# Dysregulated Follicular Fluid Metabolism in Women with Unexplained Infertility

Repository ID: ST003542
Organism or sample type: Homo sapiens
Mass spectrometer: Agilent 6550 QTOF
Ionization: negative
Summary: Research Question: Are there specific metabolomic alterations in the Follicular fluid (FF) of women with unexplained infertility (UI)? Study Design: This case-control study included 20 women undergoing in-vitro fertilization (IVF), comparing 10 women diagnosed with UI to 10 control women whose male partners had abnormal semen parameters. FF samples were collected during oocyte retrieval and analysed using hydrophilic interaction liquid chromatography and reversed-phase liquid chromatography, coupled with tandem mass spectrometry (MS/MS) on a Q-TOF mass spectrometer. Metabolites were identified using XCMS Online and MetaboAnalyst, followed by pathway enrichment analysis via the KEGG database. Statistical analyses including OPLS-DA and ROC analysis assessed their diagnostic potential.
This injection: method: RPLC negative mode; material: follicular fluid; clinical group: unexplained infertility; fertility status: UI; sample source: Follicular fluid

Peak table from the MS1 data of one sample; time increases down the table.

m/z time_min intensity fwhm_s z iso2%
206.988 14.19 3.0e3 207 - -
841.534 14.19 1.7e3 132 - -
935.028 14.32 2.7e3 296 - -
207.004 14.32 2.6e3 207 - -
223.020 14.32 2.2e3 147 - -
546.840 14.32 1.8e3 187 - -
132.990 14.35 2.7e3 260 - -
239.010 14.35 2.1e3 119 - -
383.142 14.35 1.9e3 112 - -
169.008 14.37 2.0e3 248 - -
823.629 14.37 1.5e3 27 - -
977.029 14.42 2.5e3 286 - -
369.126 14.42 1.5e3 32 - -
251.091 14.54 1.4e3 17 - -
256.995 14.58 3.7e3 17 - -
379.081 14.58 2.2e3 230 - -
152.878 14.65 2.7e3 61 - -
188.998 14.65 2.5e3 295 - -
983.030 14.65 2.5e3 292 - -
868.561 14.65 1.5e3 59 - -
508.884 14.69 2.3e3 285 - -
138.920 14.69 1.7e3 29 - -
879.025 14.74 3.0e3 299 - -
165.016 14.74 1.6e3 60 - -
182.988 14.81 3.7e3 259 - -
602.527 14.81 3.0e3 247 - -
628.560 14.81 2.4e3 225 - -
803.024 14.86 3.3e3 289 - -
949.029 14.86 2.5e3 296 - -
373.081 14.86 2.4e3 216 - -
197.001 14.90 3.6e3 225 - -
203.798 14.90 1.7e3 60 - -
381.232 14.96 1.5e3 42 - -
929.028 15.03 3.0e3 285 - -
629.557 15.03 2.1e3 180 - -
669.457 15.03 1.5e3 43 - -
195.004 15.04 2.1e3 66 - -
995.028 15.08 2.4e3 290 - -
266.778 15.08 1.6e3 14 - -
323.105 15.23 1.6e3 80 - -
